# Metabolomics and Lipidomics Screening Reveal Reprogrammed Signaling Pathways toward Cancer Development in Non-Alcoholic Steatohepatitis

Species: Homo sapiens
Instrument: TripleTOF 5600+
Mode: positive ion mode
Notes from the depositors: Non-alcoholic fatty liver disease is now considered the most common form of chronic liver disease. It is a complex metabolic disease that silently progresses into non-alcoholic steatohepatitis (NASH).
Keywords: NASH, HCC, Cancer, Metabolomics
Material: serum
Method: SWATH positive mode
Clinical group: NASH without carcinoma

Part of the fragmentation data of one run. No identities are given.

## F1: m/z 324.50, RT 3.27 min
{"mz_values": [135.0015,137.0457,142.9380,159.0295,164.9207,174.9973,180.8934,196.8699,197.9294,203.0535,226.0458,234.9768,242.0183,301.1400],
 "intensity_values": [44,45,67,96,100,38,37,35,43,65,68,38,39,54]}

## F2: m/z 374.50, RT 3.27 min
{"mz_values": [73.0454,149.0224,180.8938,203.0508,226.0426,250.9629,266.9963,267.9976,268.9926,355.0681,356.0671,357.0663,371.0964,372.0961],
 "intensity_values": [18,25,12,14,19,11,57,14,15,100,27,24,48,15]}

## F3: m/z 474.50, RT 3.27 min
{"mz_values": [147.0671,207.0317,221.0851,281.0507,295.1064,341.0198,342.0178,369.1211,429.0897,430.0874,445.1194,446.1187,447.1249,459.1750],
 "intensity_values": [30,33,44,30,28,100,35,66,66,29,98,48,37,30]}

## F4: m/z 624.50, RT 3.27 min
{"mz_values": [221.0862,281.0539,295.1057,355.0698,356.0712,357.0662,358.0726,400.9834,598.8447,610.1832,611.1891,612.1916,613.1776,615.1631],
 "intensity_values": [17,17,8,66,18,15,9,7,10,100,65,36,14,11]}

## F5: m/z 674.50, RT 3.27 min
{"mz_values": [147.0633,207.0243,219.0286,221.0819,341.0180,342.0221,355.0726,429.0886,430.0853,431.0865,528.7591,558.8798,579.9270,659.6841],
 "intensity_values": [20,18,20,17,55,31,52,100,41,19,18,15,16,20]}

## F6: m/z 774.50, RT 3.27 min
{"mz_values": [414.8687,429.0832,720.6877,721.6906,724.6452,753.8019,755.7185,758.2198,759.2001,760.2091,761.2374,761.6934,762.2235,762.5823],
 "intensity_values": [19,17,25,12,13,16,13,100,48,55,48,29,13,13]}

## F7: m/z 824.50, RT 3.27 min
{"mz_values": [112.8956,503.1016,520.9136,596.5266,624.8747,734.6779,758.4113,762.8085,773.7215,776.5310,776.7806,812.4068,816.0658,819.1870],
 "intensity_values": [50,100,45,48,49,53,68,54,55,55,55,56,56,43]}

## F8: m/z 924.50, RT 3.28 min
{"mz_values": [744.6137,799.6411,866.5745,867.6165,882.5203,883.7994,893.1147,896.6846,906.2496,908.2573,908.5706,909.2971,910.3020,914.7899],
 "intensity_values": [40,52,100,64,50,58,51,58,66,52,51,66,59,44]}

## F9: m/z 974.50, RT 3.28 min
{"mz_values": [856.6948,916.5163,916.6454,937.5635,939.6057,952.5020,954.6745,956.4747,956.5853,959.0115,960.4772,960.6882,968.6130,970.6070],
 "intensity_values": [25,34,34,44,29,35,35,41,35,29,100,35,53,23]}

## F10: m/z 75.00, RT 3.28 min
{"mz_values": [53.0020,53.0366,55.0543,56.0491,58.0636,59.0519,60.0445,60.5645,61.0351,65.0380,69.0435,69.0661,70.0653,72.0809],
 "intensity_values": [21,6,15,10,7,100,98,6,48,8,22,5,7,11]}

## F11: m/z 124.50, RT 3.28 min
{"mz_values": [55.0269,58.0639,59.0481,65.0375,70.0648,72.0799,82.0384,84.0428,86.0946,91.0526,94.0386,110.0340,118.0857,119.0341],
 "intensity_values": [22,80,43,27,26,23,24,40,70,33,33,72,51,100]}

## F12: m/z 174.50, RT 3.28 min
{"mz_values": [91.0522,95.0469,119.0474,123.0430,136.0746,137.0457,141.0408,147.0443,149.0222,152.0073,157.0976,162.1116,165.0547,169.0358],
 "intensity_values": [53,28,47,56,100,38,26,20,21,27,20,52,48,87]}

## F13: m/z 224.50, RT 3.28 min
{"mz_values": [69.0695,129.0671,145.0991,149.0223,165.0570,169.0338,191.0154,203.0517,204.0591,205.1563,206.1600,214.0890,219.1716,220.1786],
 "intensity_values": [17,18,19,59,17,61,19,57,24,100,17,21,38,41]}

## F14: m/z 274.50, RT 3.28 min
{"mz_values": [57.0703,104.1076,121.0285,137.0463,149.0232,150.0281,159.0283,164.9188,203.0529,205.0849,213.0003,226.0439,235.2068,258.1091],
 "intensity_values": [5,5,5,11,100,13,11,5,6,11,7,8,4,10]}

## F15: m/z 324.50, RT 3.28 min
{"mz_values": [137.0443,159.0259,164.9188,174.9966,176.0633,182.0811,197.9246,203.0508,226.0436,234.9774,242.9252,279.1552,301.1450,311.1696],
 "intensity_values": [56,83,100,37,46,39,35,58,46,38,32,31,61,36]}

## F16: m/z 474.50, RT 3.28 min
{"mz_values": [147.0651,221.0851,295.1027,341.0166,342.0223,369.1218,429.0867,430.0936,431.0847,445.1213,446.1200,447.1132,459.1690,462.1470],
 "intensity_values": [18,28,19,55,17,39,63,30,26,100,44,23,21,19]}

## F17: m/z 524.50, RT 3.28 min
{"mz_values": [147.0640,221.0840,281.0516,282.0515,283.0480,299.0638,326.9655,341.0184,366.8716,415.0370,416.0312,503.1082,504.1078,519.1368],
 "intensity_values": [19,20,100,25,12,11,10,12,9,30,11,37,21,31]}

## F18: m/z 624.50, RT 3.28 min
{"mz_values": [221.0867,281.0547,295.1058,355.0710,356.0730,357.0719,358.0702,415.0389,610.1830,611.1870,612.1841,613.1830,614.1920,615.1785],
 "intensity_values": [15,16,8,70,24,19,7,11,100,60,51,20,11,10]}

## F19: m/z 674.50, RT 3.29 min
{"mz_values": [207.0281,221.0829,226.0458,266.9975,341.0154,342.0210,343.0147,355.0748,356.0878,357.0690,429.0918,431.0875,432.1102,508.6070],
 "intensity_values": [25,25,46,21,92,26,34,37,28,49,100,44,34,33]}

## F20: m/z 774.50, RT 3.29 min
{"mz_values": [281.0525,620.5683,680.5140,682.5159,710.7794,714.7592,724.7935,727.7735,743.1924,758.2244,759.2244,760.2271,761.2292,772.5828],
 "intensity_values": [30,25,31,48,32,21,43,22,22,100,47,73,69,22]}

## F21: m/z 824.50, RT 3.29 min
{"mz_values": [112.8940,638.8131,650.9612,698.7914,712.4709,772.4100,782.6800,798.7026,802.3350,808.5753,808.6797,810.4035,814.3785,820.5952],
 "intensity_values": [67,44,100,46,46,48,48,37,49,37,37,49,37,74]}

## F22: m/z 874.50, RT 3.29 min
{"mz_values": [114.8914,566.7731,600.6638,679.8916,707.6429,720.5037,828.6808,840.7128,844.5006,848.4820,848.6836,853.6488,858.5861,870.6116],
 "intensity_values": [19,57,26,63,21,22,100,70,31,23,31,47,31,79]}

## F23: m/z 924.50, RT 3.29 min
{"mz_values": [429.0977,649.7511,794.5297,836.7433,838.7363,842.5975,861.6841,879.6689,906.2460,907.2581,907.6580,908.2537,915.4819,921.9900],
 "intensity_values": [38,37,72,42,85,42,43,43,44,66,55,44,33,100]}

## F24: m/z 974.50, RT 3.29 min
{"mz_values": [112.8969,692.7330,826.3652,849.7659,880.6535,922.5759,924.6660,932.5887,935.6792,938.7358,940.1642,950.7594,956.7688,963.3899],
 "intensity_values": [12,14,15,15,15,21,32,21,21,32,16,16,100,22]}

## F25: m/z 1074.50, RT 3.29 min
{"mz_values": [219.0280,257.9947,878.5175,974.1898,1000.8384,1018.4915,1024.5577,1034.8990,1049.7488,1053.4607,1060.9519,1062.5947,1064.5035,1065.6537],
 "intensity_values": [43,43,40,42,57,100,57,58,44,44,44,58,44,29]}

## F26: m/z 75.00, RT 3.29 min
{"mz_values": [51.0216,53.0011,53.0400,55.0549,56.0470,59.0505,60.0448,61.0347,65.0398,69.0453,70.0652,72.0808],
 "intensity_values": [4,10,3,4,8,100,49,17,8,14,7,3]}

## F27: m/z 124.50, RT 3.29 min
{"mz_values": [55.0297,55.0541,58.0655,59.0496,65.0388,69.0696,77.0392,84.0449,86.0967,91.0545,94.0397,110.0364,118.0881,119.0358],
 "intensity_values": [23,25,71,49,26,28,27,32,80,35,31,56,61,100]}

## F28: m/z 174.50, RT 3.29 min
{"mz_values": [70.0652,91.0538,95.0502,119.0490,123.0437,136.0755,137.0453,141.0405,147.0439,149.0247,152.0094,162.1122,165.0550,169.0355],
 "intensity_values": [19,49,19,43,55,99,25,38,18,22,19,52,45,100]}

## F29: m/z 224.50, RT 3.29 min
{"mz_values": [69.0690,129.0710,145.0982,149.0230,159.0649,169.0369,191.0159,203.0520,204.0665,205.1581,206.1631,214.0885,219.1754,220.1804],
 "intensity_values": [21,25,24,70,19,48,25,44,19,100,19,20,39,37]}

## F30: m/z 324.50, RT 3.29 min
{"mz_values": [135.0043,142.9358,159.0265,164.9189,174.9974,176.0626,180.8908,182.0822,196.8672,197.9261,203.0528,207.0183,226.0415,301.1382],
 "intensity_values": [31,31,85,100,50,52,31,32,28,49,68,32,57,58]}
